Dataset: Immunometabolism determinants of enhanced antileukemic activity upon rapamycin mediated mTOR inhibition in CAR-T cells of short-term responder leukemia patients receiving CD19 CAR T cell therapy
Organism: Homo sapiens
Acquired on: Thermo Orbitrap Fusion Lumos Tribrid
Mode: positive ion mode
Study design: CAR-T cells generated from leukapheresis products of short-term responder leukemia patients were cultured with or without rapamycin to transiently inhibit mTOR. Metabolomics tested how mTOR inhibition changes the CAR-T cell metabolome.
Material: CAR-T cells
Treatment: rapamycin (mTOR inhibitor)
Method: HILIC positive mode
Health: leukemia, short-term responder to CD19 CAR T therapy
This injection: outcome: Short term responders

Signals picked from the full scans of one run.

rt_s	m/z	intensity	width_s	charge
3	535.884	1.4e6	2	-
3	533.885	1.4e6	2	-
3	554.905	1.3e6	2	-
3	574.911	6.6e5	2	-
3	596.916	6.2e5	2	-
3	223.064	5.8e5	4	-
3	550.911	5.7e5	2	-
3	104.992	5.0e5	4	-
3	149.023	3.8e5	2	-
3	136.022	3.5e5	8	-
3	204.918	3.5e5	2	-
3	137.046	3.0e5	2	-
3	272.204	2.7e5	3	-
3	307.097	2.6e5	2	-
3	89.035	2.6e5	2	-
3	84.044	2.0e5	7	-
3	80.131	1.9e5	6	-
3	137.065	1.8e5	4	-
3	114.066	1.8e5	2	-
3	152.057	1.6e5	3	-
3	371.315	1.6e5	3	-
3	256.264	1.5e5	7	-
3	128.071	1.3e5	6	-
3	86.060	1.3e5	35	-
3	391.284	1.2e5	3	-
4	647.458	1.6e6	9	1
4	271.014	9.9e5	11	1
4	100.076	7.8e5	2	-
4	102.091	6.3e5	10	-
4	228.196	6.1e5	54	-
4	276.196	4.5e5	5	1
4	162.907	4.3e5	3	-
4	228.232	3.9e5	7	-
4	217.105	3.9e5	28	-
4	297.083	3.8e5	3	-
4	214.988	3.7e5	9	-
4	163.133	3.1e5	5	-
4	336.326	3.0e5	10	-
4	126.022	3.0e5	2	-
4	167.090	3.0e5	3	-
4	321.315	2.6e5	4	-
4	126.136	2.5e5	3	-
4	88.076	2.4e5	28	-
4	111.080	2.2e5	56	-
4	149.060	2.1e5	4	-
4	159.970	1.8e5	9	-
4	290.215	1.8e5	2	-
4	169.086	1.7e5	16	-
4	121.084	1.7e5	6	-
4	354.337	1.7e5	4	-
4	209.154	1.7e5	9	-
4	183.102	1.5e5	5	-
4	101.060	1.4e5	6	-
4	109.065	1.4e5	55	-
4	221.117	1.4e5	4	-
4	237.112	1.4e5	5	-
4	250.179	1.3e5	13	-
4	89.060	1.3e5	20	-
4	295.191	1.3e5	6	-
4	167.107	1.2e5	4	-
4	98.975	1.2e5	13	-
4	311.186	5.5e5	5	1
4	157.975	4.5e5	13	-
4	207.124	4.4e5	55	-
4	294.207	4.0e5	56	-
4	226.180	3.9e5	55	-
4	300.989	3.7e5	11	-
4	114.091	3.5e5	16	-
4	244.191	3.0e5	54	-
4	158.154	2.2e5	6	-
4	107.086	1.9e5	55	-
4	123.117	1.7e5	16	-
4	426.953	1.5e5	9	-
4	113.060	1.3e5	5	-
4	153.064	1.3e5	11	-
5	281.994	7.5e5	13	1
5	708.511	2.6e5	5	1
5	258.978	1.9e5	6	-
5	318.191	1.6e5	6	-
5	355.952	1.6e5	15	-
5	209.117	1.4e5	8	-
5	342.999	1.3e5	12	-
5	266.173	1.2e5	7	-
6	81.045	5.7e5	4	-
6	158.012	5.1e5	9	-
6	200.023	3.3e5	10	-
6	165.983	3.2e5	28	-
6	348.070	2.5e5	12	-
6	184.073	1.7e5	15	-
6	155.974	1.5e5	10	-
6	238.943	1.4e5	6	-
6	255.122	1.4e5	6	-
6	92.037	4.7e5	63	-
6	179.035	4.3e5	20	-
6	98.984	3.7e5	14	-
6	311.968	3.2e5	13	-
6	148.060	2.9e5	12	-
6	168.983	2.8e5	53	-
6	154.977	1.9e5	9	-
6	81.070	1.6e5	55	-
7	103.131	6.6e5	5	-
7	139.988	3.7e5	17	-
7	130.086	1.9e5	54	-
7	141.983	2.0e5	12	-
7	280.954	1.7e5	7	-
7	194.118	1.7e5	41	-
7	142.035	1.4e5	8	-
7	117.102	1.3e5	13	-
8	204.995	1.3e5	13	-
8	195.138	1.2e5	54	-
8	165.051	5.5e5	12	-
8	196.004	1.8e5	11	-
8	163.968	1.4e5	14	-
9	183.062	2.7e5	12	-
9	202.994	1.6e5	17	-
9	154.005	1.6e5	11	-
10	81.045	6.6e5	5	-
10	396.979	2.3e5	18	-
10	182.032	1.3e5	10	-
13	121.966	1.3e6	7	-
13	103.955	1.1e6	9	-
13	268.998	1.5e5	9	-
13	103.131	7.4e5	12	-
14	100.076	7.5e5	7	-
14	211.997	1.3e5	8	-
14	123.055	1.6e5	42	-
16	136.062	1.3e6	4	-
16	137.071	1.3e5	54	-
16	121.966	1.1e6	2	-
16	123.964	5.7e5	20	-
17	424.363	1.2e5	7	-
18	548.327	1.7e5	7	-
18	94.065	1.2e5	33	-
19	121.966	1.0e6	3	-
20	144.975	2.1e5	6	-
20	136.062	1.4e6	4	-
21	111.055	1.4e5	54	-
22	152.071	1.4e5	29	-
22	81.045	7.4e5	6	-
22	138.091	5.2e5	21	-
26	100.076	6.5e5	3	-
26	105.954	4.9e5	21	-
27	121.966	1.3e6	10	-
27	138.091	5.6e5	39	1
27	144.989	3.1e5	23	-
27	211.993	4.0e5	53	-
27	283.175	1.5e5	57	-
27	212.991	1.4e5	46	-
28	169.966	1.9e5	49	-
29	139.123	6.7e5	45	-
29	144.975	2.6e5	4	-
29	170.118	2.6e5	56	-
29	103.131	8.7e5	15	-
29	148.097	6.5e5	54	-
30	200.128	1.4e5	50	-
32	130.159	1.4e6	22	-
32	100.076	6.4e5	4	-
32	247.094	5.4e5	53	-
32	166.097	7.4e5	56	-
32	289.257	4.6e5	54	-
32	106.086	3.7e5	55	-
32	230.004	2.3e5	53	-
32	203.220	1.4e5	33	-
33	126.972	1.3e5	53	-
34	121.966	1.4e6	6	-
34	105.954	5.6e5	17	-
34	137.096	1.9e5	55	-
34	200.237	1.4e5	45	-
35	81.045	1.2e6	5	-
35	97.076	6.4e5	35	-
35	99.055	6.4e5	2	-
35	113.071	6.2e5	2	-
35	101.071	5.0e5	4	-
35	109.076	1.7e5	30	-
35	272.186	1.3e5	35	-
36	251.185	1.9e5	55	-
36	100.076	6.9e5	7	-
37	99.044	1.5e5	52	-
38	415.212	3.2e5	56	1
38	438.379	2.2e5	57	-
38	153.091	1.4e5	55	-
38	254.018	3.5e5	53	-
38	179.107	1.2e5	55	-
39	142.123	1.4e5	56	-
39	144.989	3.1e5	21	-
39	198.149	2.2e5	55	-
39	137.065	1.7e5	34	-
39	102.055	1.4e5	23	-
40	144.976	2.4e5	7	-
40	290.160	1.7e5	55	-
41	208.999	2.5e5	53	-
41	258.206	1.4e5	55	-
41	102.132	1.3e5	16	-
41	180.102	1.3e5	47	-
41	84.064	1.3e5	52	-
41	211.997	1.3e5	19	-
42	103.132	8.3e5	4	-
42	228.020	6.1e5	56	-
42	279.093	2.9e5	58	-
42	397.963	2.2e5	37	-
